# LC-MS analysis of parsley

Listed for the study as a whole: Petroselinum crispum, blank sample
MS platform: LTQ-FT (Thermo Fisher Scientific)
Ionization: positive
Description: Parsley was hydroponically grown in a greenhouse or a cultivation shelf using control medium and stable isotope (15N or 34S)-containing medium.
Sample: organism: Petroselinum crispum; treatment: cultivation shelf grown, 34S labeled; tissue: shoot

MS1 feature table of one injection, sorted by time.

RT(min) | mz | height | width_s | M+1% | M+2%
12.44 | 705.184 | 2.3e5 | 13 | - | -
12.49 | 543.131 | 2.5e6 | 18 | 20 | 11
12.49 | 325.112 | 1.7e6 | 15 | 14 | -
12.49 | 685.238 | 8.3e5 | 15 | 27 | -
12.49 | 1047.299 | 7.6e5 | 15 | 41 | 24
12.49 | 885.246 | 7.3e5 | 15 | 33 | -
12.49 | 687.254 | 5.6e5 | 15 | 26 | 26
12.49 | 667.228 | 4.3e5 | 13 | - | -
12.49 | 522.202 | 2.8e5 | 22 | - | -
12.49 | 723.193 | 2.5e5 | 15 | - | -
12.53 | 249.037 | 2.6e5 | 22 | - | -
12.57 | 353.084 | 5.3e5 | 13 | 13 | 7
12.57 | 657.244 | 3.2e5 | 14 | 22 | -
12.57 | 857.251 | 2.3e5 | 11 | 36 | 21
12.60 | 1189.433 | 2.2e5 | 13 | 54 | -
12.78 | 783.215 | 3.4e5 | 12 | - | -
12.78 | 503.208 | 2.6e5 | 11 | - | -
12.83 | 432.207 | 3.4e5 | 20 | 17 | -
12.88 | 1027.355 | 6.1e5 | 28 | 46 | -
12.88 | 847.291 | 4.1e5 | 25 | 40 | -
12.88 | 1369.473 | 3.2e5 | 22 | 55 | -
12.88 | 1189.407 | 2.3e5 | 25 | 51 | -
12.92 | 325.112 | 4.3e6 | 25 | 14 | 3
12.92 | 685.238 | 1.0e6 | 28 | 26 | -
12.92 | 343.123 | 9.0e5 | 25 | 15 | -
12.92 | 487.165 | 8.1e5 | 22 | 21 | -
12.92 | 505.175 | 6.7e5 | 25 | 18 | 5
12.92 | 667.228 | 5.1e5 | 22 | 30 | -
12.92 | 286.092 | 5.0e5 | 17 | 16 | -
12.92 | 523.185 | 3.1e5 | 25 | 21 | -
12.96 | 649.217 | 1.2e6 | 17 | 27 | 8
12.96 | 1198.414 | 2.3e5 | 25 | 116 | -
13.01 | 381.079 | 4.1e6 | 34 | 13 | 7
13.01 | 360.149 | 7.7e5 | 34 | - | -
13.01 | 458.186 | 7.0e5 | 14 | 20 | -
13.01 | 388.181 | 4.0e5 | 22 | 18 | -
13.07 | 525.121 | 2.5e5 | 22 | - | -
13.07 | 363.068 | 2.2e5 | 22 | - | -
13.11 | 705.183 | 4.1e5 | 28 | 26 | -
13.21 | 723.194 | 2.0e6 | 32 | 28 | 14
13.21 | 1065.311 | 8.4e5 | 22 | 42 | 19
13.21 | 702.265 | 4.7e5 | 28 | 27 | -
13.21 | 1407.426 | 2.5e5 | 21 | 52 | -
13.21 | 1044.381 | 2.3e5 | 25 | 55 | -
13.26 | 783.215 | 2.2e5 | 37 | 24 | -
13.43 | 385.133 | 4.3e5 | 18 | 14 | -
13.43 | 193.070 | 3.3e5 | 21 | - | -
13.65 | 263.016 | 1.1e6 | 22 | 8 | 7
13.65 | 487.068 | 3.4e5 | 17 | 16 | -
13.79 | 249.037 | 6.7e5 | 20 | - | -
13.79 | 193.070 | 4.0e5 | 14 | - | -
13.85 | 543.131 | 6.9e5 | 15 | - | -
13.92 | 607.206 | 7.8e5 | 11 | 58 | -
13.92 | 348.070 | 6.5e5 | 11 | - | -
13.92 | 664.115 | 5.5e5 | 11 | - | -
13.92 | 621.184 | 4.6e5 | 14 | - | -
13.98 | 694.211 | 6.0e5 | 10 | - | -
13.98 | 680.234 | 4.7e5 | 12 | - | -
13.98 | 339.091 | 3.3e5 | 14 | - | -
14.03 | 652.202 | 2.6e5 | 15 | - | -
14.13 | 409.110 | 3.0e5 | 46 | 21 | 7
14.22 | 242.990 | 5.9e5 | 22 | 9 | 7
14.22 | 613.136 | 4.2e5 | 18 | 17 | 10
14.22 | 237.060 | 4.1e5 | 18 | 8 | -
14.26 | 585.105 | 5.7e5 | 23 | 20 | 12
14.26 | 447.016 | 3.3e5 | 16 | 14 | -
14.62 | 247.058 | 2.8e5 | 22 | - | -
14.67 | 381.079 | 7.7e5 | 48 | 14 | 7
14.70 | 360.149 | 2.2e5 | 98 | 15 | -
14.75 | 573.105 | 2.5e5 | 55 | 21 | 10
14.90 | 230.990 | 9.9e5 | 41 | 6 | -
14.96 | 423.017 | 6.4e5 | 38 | 13 | 8
14.96 | 647.074 | 4.5e5 | 38 | 26 | 16
15.06 | 210.061 | 2.3e5 | 36 | - | -
15.06 | 855.168 | 2.3e5 | 38 | - | -
15.13 | 532.136 | 4.6e5 | 38 | 46 | -
15.16 | 417.196 | 7.0e5 | 82 | - | -
15.16 | 455.048 | 2.8e5 | 52 | - | -
15.26 | 663.143 | 3.5e5 | 57 | 27 | 10
15.34 | 371.154 | 2.8e5 | 79 | - | -
15.34 | 209.102 | 2.6e5 | 95 | - | -
15.39 | 540.170 | 3.6e5 | 28 | 45 | -
15.49 | 548.203 | 5.2e5 | 46 | 49 | -
15.49 | 247.058 | 4.1e5 | 68 | - | -
15.53 | 444.156 | 3.1e5 | 49 | 41 | -
18.31 | 379.099 | 3.9e5 | 154 | 14 | -
18.40 | 358.170 | 2.3e5 | 119 | 14 | -
18.71 | 719.235 | 2.2e5 | 133 | 30 | -
19.44 | 209.102 | 2.5e5 | 16 | 6 | -
20.27 | 310.086 | 5.0e6 | 10 | 10 | -
20.27 | 308.091 | 4.7e5 | 10 | - | -
20.27 | 650.223 | 4.3e5 | 14 | 30 | -
20.27 | 348.070 | 3.6e5 | 10 | - | -
20.27 | 607.205 | 2.8e5 | 10 | - | -
20.39 | 332.133 | 5.9e5 | 14 | 17 | -
20.86 | 309.079 | 2.2e5 | 20 | 23 | -
21.34 | 247.058 | 2.6e5 | 33 | - | -
21.38 | 548.704 | 4.3e5 | 30 | - | -
21.38 | 547.700 | 4.1e5 | 33 | - | -
21.43 | 417.196 | 2.5e6 | 24 | 18 | 4
